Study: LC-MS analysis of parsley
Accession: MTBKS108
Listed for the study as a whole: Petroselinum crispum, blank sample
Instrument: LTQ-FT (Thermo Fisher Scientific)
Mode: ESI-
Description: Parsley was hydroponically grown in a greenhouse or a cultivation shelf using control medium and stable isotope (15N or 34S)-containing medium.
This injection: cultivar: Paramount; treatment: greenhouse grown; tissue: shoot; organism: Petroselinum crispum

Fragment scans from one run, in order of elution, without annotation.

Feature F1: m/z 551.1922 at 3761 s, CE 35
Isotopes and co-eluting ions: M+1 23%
163.1791 ... 3
177.8266 ... 9
179.2047 ... 3
193.1010 ... 100
201.1405 ... 7
279.2916 ... 3
311.0891 ... 3
341.2172 ... 2
345.4081 ... 2
349.1771 ... 28
368.3098 ... 3
371.2688 ... 32
377.2313 ... 4
387.3007 ... 6
388.1980 ... 2
407.2170 ... 3
428.3094 ... 2
446.2169 ... 4
471.1556 ... 5
472.3305 ... 10
477.4163 ... 6
489.5933 ... 3
491.2197 ... 7
493.0700 ... 5
505.2669 ... 20
506.6556 ... 13
507.4276 ... 6
508.9791 ... 5
513.5911 ... 4
518.1346 ... 27
519.3112 ... 12
529.1641 ... 3
531.1646 ... 5
532.4429 ... 5
533.4026 ... 5
536.4084 ... 4

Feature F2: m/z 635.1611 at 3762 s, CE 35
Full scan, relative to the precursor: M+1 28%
284.0520 ... 24
285.1609 ... 3
299.0477 ... 100
341.1360 ... 6
473.0610 ... 2
503.3205 ... 3
575.1213 ... 23
593.2000 ... 42
612.8245 ... 11

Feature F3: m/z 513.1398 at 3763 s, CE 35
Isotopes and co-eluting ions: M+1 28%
145.8535 ... 4
163.1037 ... 41
163.9969 ... 28
268.0222 ... 2
269.1844 ... 4
292.2466 ... 2
309.3320 ... 2
349.0745 ... 45
350.1582 ... 100
359.4142 ... 2
368.0790 ... 6
381.8238 ... 2
451.5237 ... 2
453.4238 ... 2
467.7466 ... 9
470.2755 ... 48
472.0136 ... 4
478.3187 ... 3
496.2852 ... 8

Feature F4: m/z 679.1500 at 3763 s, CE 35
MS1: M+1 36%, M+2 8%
513.3403 ... 3
603.4191 ... 2
634.7209 ... 3
636.1136 ... 100
637.1592 ... 3
647.2290 ... 4
649.5904 ... 2

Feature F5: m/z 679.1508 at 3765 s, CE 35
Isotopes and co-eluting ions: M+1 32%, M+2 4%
352.2748 ... 2
533.1463 ... 3
560.4683 ... 2
634.0037 ... 4
636.0721 ... 100
636.7037 ... 2
638.8080 ... 2
647.4990 ... 2
648.2310 ... 5
657.2795 ... 5

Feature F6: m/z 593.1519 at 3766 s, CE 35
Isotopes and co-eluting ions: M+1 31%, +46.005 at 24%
284.2172 ... 28
285.1628 ... 4
299.1034 ... 100
341.1121 ... 3
461.2158 ... 10
473.3236 ... 6
503.3898 ... 2
546.8015 ... 3
549.1018 ... 4
575.3904 ... 3

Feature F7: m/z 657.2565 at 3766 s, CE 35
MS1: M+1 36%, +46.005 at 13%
469.1948 ... 3
511.1781 ... 6
513.0889 ... 3
534.4326 ... 6
537.3947 ... 4
553.2991 ... 8
555.2490 ... 4
581.2072 ... 42
597.0977 ... 3
607.3964 ... 11
611.0140 ... 2
613.0714 ... 8
613.6766 ... 3
625.3259 ... 100
639.3815 ... 4

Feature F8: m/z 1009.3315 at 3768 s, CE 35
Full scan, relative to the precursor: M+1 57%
545.6301 ... 14
563.5746 ... 15
587.5321 ... 13
588.3503 ... 8
609.4849 ... 16
626.9174 ... 7
638.3925 ... 20
653.0709 ... 15
713.3088 ... 9
763.1002 ... 13
846.0830 ... 18
850.0034 ... 6
919.2605 ... 8
946.0819 ... 25
949.4430 ... 19
951.2362 ... 10
964.9460 ... 100
991.2766 ... 74

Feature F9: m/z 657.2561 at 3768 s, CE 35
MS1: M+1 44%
469.4003 ... 3
502.4695 ... 2
503.2564 ... 3
511.1931 ... 13
521.3196 ... 4
525.0621 ... 2
534.1857 ... 6
535.0882 ... 2
537.4720 ... 5
551.2908 ... 4
553.2587 ... 10
563.3429 ... 2
579.2377 ... 3
581.2926 ... 44
595.2165 ... 4
597.5108 ... 5
607.2738 ... 7
611.1026 ... 6
613.1971 ... 8
621.4789 ... 3
625.2154 ... 100
627.1674 ... 2
629.5963 ... 3
639.2519 ... 11

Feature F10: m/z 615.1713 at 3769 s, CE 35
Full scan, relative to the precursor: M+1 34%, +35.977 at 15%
258.2975 ... 9
305.1914 ... 9
307.2116 ... 11
308.0809 ... 9
312.2220 ... 7
325.1771 ... 17
326.2697 ... 9
346.0803 ... 11
367.2977 ... 5
371.2320 ... 5
415.5001 ... 8
424.4367 ... 6
426.3159 ... 12
428.2237 ... 56
451.0615 ... 12
451.9707 ... 16
469.3090 ... 51
470.3310 ... 100
471.1514 ... 29
472.1464 ... 69
487.2131 ... 11
510.1855 ... 18
513.0258 ... 12
514.1307 ... 63
522.2636 ... 5
528.3275 ... 6
531.4551 ... 9
554.3284 ... 43
563.3898 ... 5
570.7432 ... 14
571.5851 ... 7
572.3439 ... 33
588.2307 ... 29
597.1973 ... 10
598.1928 ... 30
607.0740 ... 8

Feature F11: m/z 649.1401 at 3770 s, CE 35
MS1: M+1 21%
270.0430 ... 3
313.2341 ... 2
391.2899 ... 3
393.0498 ... 2
473.8159 ... 2
480.1285 ... 3
486.2626 ... 7
516.2243 ... 3
564.5293 ... 2
585.6177 ... 4
587.3743 ... 4
588.1019 ... 2
589.5613 ... 4
603.6249 ... 11
604.5316 ... 9
605.7204 ... 49
606.3699 ... 100
607.4026 ... 3
617.4631 ... 27
618.3682 ... 10
619.3275 ... 2
628.3798 ... 18
631.1806 ... 5
632.5833 ... 8

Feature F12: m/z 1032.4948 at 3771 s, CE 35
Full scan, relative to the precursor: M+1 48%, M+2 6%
306.1780 ... 8
330.2820 ... 2
347.9364 ... 2
374.0646 ... 15
443.2952 ... 2
639.3364 ... 7
697.1838 ... 4
703.4957 ... 2
720.2288 ... 3
741.8625 ... 3
784.6938 ... 5
841.4501 ... 5
881.7188 ... 3
922.0884 ... 3
923.7893 ... 5
936.2375 ... 2
952.2462 ... 19
956.9984 ... 4
970.3779 ... 83
978.4312 ... 15
988.0945 ... 11
996.4803 ... 53
999.8074 ... 3
1014.2217 ... 100
1014.8816 ... 4

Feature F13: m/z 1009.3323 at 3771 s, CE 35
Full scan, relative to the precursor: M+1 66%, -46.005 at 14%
476.8553 ... 56
493.2608 ... 79
563.3921 ... 90
658.7671 ... 42
694.8144 ... 77
767.4539 ... 25
787.4200 ... 100
863.3000 ... 94
870.0883 ... 62
894.0266 ... 82
908.3861 ... 39
922.2649 ... 31
925.0123 ... 30
965.4297 ... 82
971.4435 ... 50
972.9095 ... 45
977.7114 ... 90
990.9335 ... 36

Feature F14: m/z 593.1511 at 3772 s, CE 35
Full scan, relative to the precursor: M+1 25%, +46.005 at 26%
284.1224 ... 21
285.0839 ... 2
299.1256 ... 100
307.2568 ... 2
311.1988 ... 3
341.2230 ... 5
429.3284 ... 3
461.1559 ... 6
473.2293 ... 5
529.4520 ... 3
547.0156 ... 9
548.1782 ... 2
549.3743 ... 3
551.2242 ... 2
575.5345 ... 3

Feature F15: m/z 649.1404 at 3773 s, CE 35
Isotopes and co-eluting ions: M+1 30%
253.8728 ... 2
271.9935 ... 2
299.3535 ... 3
300.3191 ... 4
319.2929 ... 3
442.2559 ... 3
461.1736 ... 2
469.5707 ... 7
477.2783 ... 4
519.9153 ... 5
521.6263 ... 5
533.5374 ... 2
555.4019 ... 2
559.7805 ... 2
564.2646 ... 2
565.5902 ... 4
569.7508 ... 2
587.4003 ... 3
604.0866 ... 11
605.6138 ... 27
606.2355 ... 100
617.4094 ... 46
619.4843 ... 4
628.2364 ... 18
630.0143 ... 3
631.5204 ... 6
632.4265 ... 8

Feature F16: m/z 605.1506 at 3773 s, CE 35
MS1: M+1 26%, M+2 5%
269.1051 ... 82
270.1719 ... 75
311.1848 ... 4
312.1370 ... 4
431.2040 ... 2
444.1816 ... 7
456.2146 ... 3
473.1758 ... 7
474.2708 ... 47
545.2043 ... 4
546.2171 ... 52
562.2903 ... 5
563.4791 ... 16
564.3014 ... 100
583.6845 ... 2
587.4222 ... 3
588.4423 ... 5

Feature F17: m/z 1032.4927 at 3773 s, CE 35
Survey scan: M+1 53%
348.2739 ... 5
356.1455 ... 3
697.2892 ... 6
723.3441 ... 5
741.0846 ... 11
759.3702 ... 4
817.1573 ... 3
824.5029 ... 4
840.9957 ... 3
903.4086 ... 10
908.0833 ... 5
910.0907 ... 2
952.4437 ... 7
958.6135 ... 7
970.3831 ... 100
978.3779 ... 7
988.2494 ... 10
996.3608 ... 39
1014.2423 ... 95

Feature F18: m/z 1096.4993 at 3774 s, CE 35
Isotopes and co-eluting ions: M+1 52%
805.3903 ... 3
823.4338 ... 36
852.4742 ... 11
923.4110 ... 4
963.4983 ... 9
967.4541 ... 39
981.4010 ... 77
1003.0994 ... 9
1052.3364 ... 9
1060.2909 ... 5
1078.3320 ... 100

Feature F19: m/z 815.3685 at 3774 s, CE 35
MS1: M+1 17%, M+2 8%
357.2205 ... 10
527.2170 ... 4
546.6171 ... 3
587.1326 ... 30
609.2891 ... 3
614.0924 ... 6
623.4550 ... 7
636.9810 ... 4
639.7020 ... 13
661.1481 ... 5
663.3679 ... 4
691.2014 ... 5
693.3863 ... 10
697.2732 ... 16
699.2370 ... 5
717.6199 ... 5
725.3981 ... 3
727.6127 ... 8
728.3830 ... 48
735.3157 ... 10
737.5374 ... 9
741.3427 ... 10
753.3064 ... 17
754.4294 ... 8
755.3765 ... 11
765.6505 ... 4
770.2571 ... 15
771.3868 ... 100
777.4825 ... 4
779.1187 ... 7
783.1211 ... 6
785.3823 ... 5
786.0032 ... 4
795.0266 ... 6
796.9872 ... 39
797.6830 ... 7

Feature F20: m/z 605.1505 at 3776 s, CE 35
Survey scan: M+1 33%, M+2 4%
269.0663 ... 81
270.1388 ... 99
311.1294 ... 3
312.1703 ... 6
443.2194 ... 6
444.1836 ... 5
455.2089 ... 3
456.3036 ... 3
473.1126 ... 11
474.2149 ... 44
514.5464 ... 2
545.0714 ... 5
546.1922 ... 45
562.3076 ... 11
563.4161 ... 22
564.2010 ... 100
588.5166 ... 2

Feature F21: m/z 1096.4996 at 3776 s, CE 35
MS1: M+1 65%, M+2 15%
458.1906 ... 5
589.5704 ... 4
805.4817 ... 2
823.4279 ... 47
852.5128 ... 16
910.1011 ... 2
963.3185 ... 11
967.4537 ... 48
981.3376 ... 87
990.5283 ... 3
1003.2264 ... 4
1003.9508 ... 3
1034.1222 ... 3
1052.0020 ... 3
1052.6121 ... 19
1060.4681 ... 10
1078.2886 ... 100
1079.7285 ... 5

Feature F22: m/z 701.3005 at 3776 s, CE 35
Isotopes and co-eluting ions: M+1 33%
557.2504 ... 100
587.2602 ... 2
599.2751 ... 47
639.3117 ... 10
657.0306 ... 5
676.9652 ... 2
681.1707 ... 3

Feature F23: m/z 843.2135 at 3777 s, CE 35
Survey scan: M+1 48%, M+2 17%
563.4371 ... 2
635.1462 ... 2
691.4490 ... 2
745.4849 ... 2
781.7889 ... 3
783.2152 ... 100
790.3182 ... 3
825.3619 ... 4

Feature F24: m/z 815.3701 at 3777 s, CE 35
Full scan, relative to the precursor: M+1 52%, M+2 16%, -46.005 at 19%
263.7253 ... 11
283.0507 ... 7
284.1344 ... 11
307.1496 ... 7
357.3392 ... 9
447.1569 ... 6
503.4857 ... 8
545.0316 ... 8
563.0279 ... 4
605.3758 ... 10
607.2902 ... 10
621.1246 ... 9
623.3719 ... 34
635.4509 ... 7
639.2356 ... 12
641.0039 ... 21
661.1508 ... 5
664.3568 ... 7
669.3884 ... 9
679.4006 ... 5
685.0220 ... 4
687.3468 ... 8
697.3302 ... 10
699.5580 ... 13
711.4649 ... 8
727.4734 ... 10
728.2182 ... 23
739.3377 ... 7
742.8580 ... 4
743.7803 ... 5
769.0703 ... 31
771.2548 ... 100
779.3109 ... 8
785.1965 ... 34
792.8247 ... 13
797.1301 ... 90

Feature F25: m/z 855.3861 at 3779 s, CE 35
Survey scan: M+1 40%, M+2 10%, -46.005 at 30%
314.9282 ... 5
489.5415 ... 6
495.6027 ... 7
502.9118 ... 18
543.4658 ... 7
545.0884 ... 9
551.2103 ... 16
555.3447 ... 7
562.9015 ... 15
563.6094 ... 6
585.0051 ... 6
605.1339 ... 11
618.3182 ... 10
637.6111 ... 7
644.0737 ... 5
698.6148 ... 21
699.6144 ... 7
702.2337 ... 21
713.1104 ... 11
726.3278 ... 16
755.2495 ... 18
767.2341 ... 17
769.8420 ... 10
775.8932 ... 9
781.6085 ... 12
792.2299 ... 6
795.5869 ... 44
808.5734 ... 19
810.4439 ... 14
811.4547 ... 100
813.3494 ... 28
819.2831 ... 9
820.2956 ... 5
821.6219 ... 7
823.0473 ... 33
833.5530 ... 17

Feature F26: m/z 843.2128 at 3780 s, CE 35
783.2057 ... 100
799.4464 ... 2

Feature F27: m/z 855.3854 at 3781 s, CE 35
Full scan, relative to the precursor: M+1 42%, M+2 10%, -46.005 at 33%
471.2017 ... 16
527.3785 ... 17
531.9254 ... 8
537.3917 ... 8
563.3698 ... 27
567.5086 ... 6
607.8493 ... 6
670.2318 ... 6
698.0371 ... 60
699.6800 ... 72
709.2391 ... 12
731.2848 ... 9
739.4991 ... 11
745.1472 ... 24
764.3651 ... 9
766.9647 ... 14
767.6183 ... 28
769.2741 ... 20
783.4836 ... 12
795.3726 ... 100
809.2897 ... 10
811.0309 ... 74
813.6855 ... 36
821.8698 ... 7
823.0117 ... 47
837.1531 ... 63
837.8604 ... 5
840.7930 ... 39

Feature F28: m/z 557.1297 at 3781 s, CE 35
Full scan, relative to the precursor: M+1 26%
349.1168 ... 2
471.0397 ... 3
513.0995 ... 100

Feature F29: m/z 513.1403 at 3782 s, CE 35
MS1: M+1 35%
163.0570 ... 44
338.4138 ... 2
349.1192 ... 100
351.1426 ... 3
367.1738 ... 2
407.3307 ... 3
446.8801 ... 2
467.4860 ... 10
469.2502 ... 40
471.4039 ... 3
494.7662 ... 2
495.4742 ... 4

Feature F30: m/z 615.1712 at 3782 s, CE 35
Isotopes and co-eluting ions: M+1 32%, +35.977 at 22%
200.2441 ... 3
211.1431 ... 2
216.0828 ... 2
229.1366 ... 3
296.3028 ... 2
307.0905 ... 25
323.0618 ... 2
325.2023 ... 9
349.3193 ... 9
355.2402 ... 2
389.3072 ... 10
418.1862 ... 3
425.1661 ... 7
427.2341 ... 32
429.5119 ... 2
451.1633 ... 14
453.3575 ... 3
469.1761 ... 100
471.2570 ... 75
509.2380 ... 18
513.2073 ... 30
531.5980 ... 3
538.9906 ... 3
543.2308 ... 4
553.1308 ... 30
567.0800 ... 4
569.1531 ... 17
570.5773 ... 5
571.3864 ... 13
572.5240 ... 2
579.3097 ... 4
583.2808 ... 2
592.9421 ... 7
596.4608 ... 10
597.3235 ... 44
600.4706 ... 3
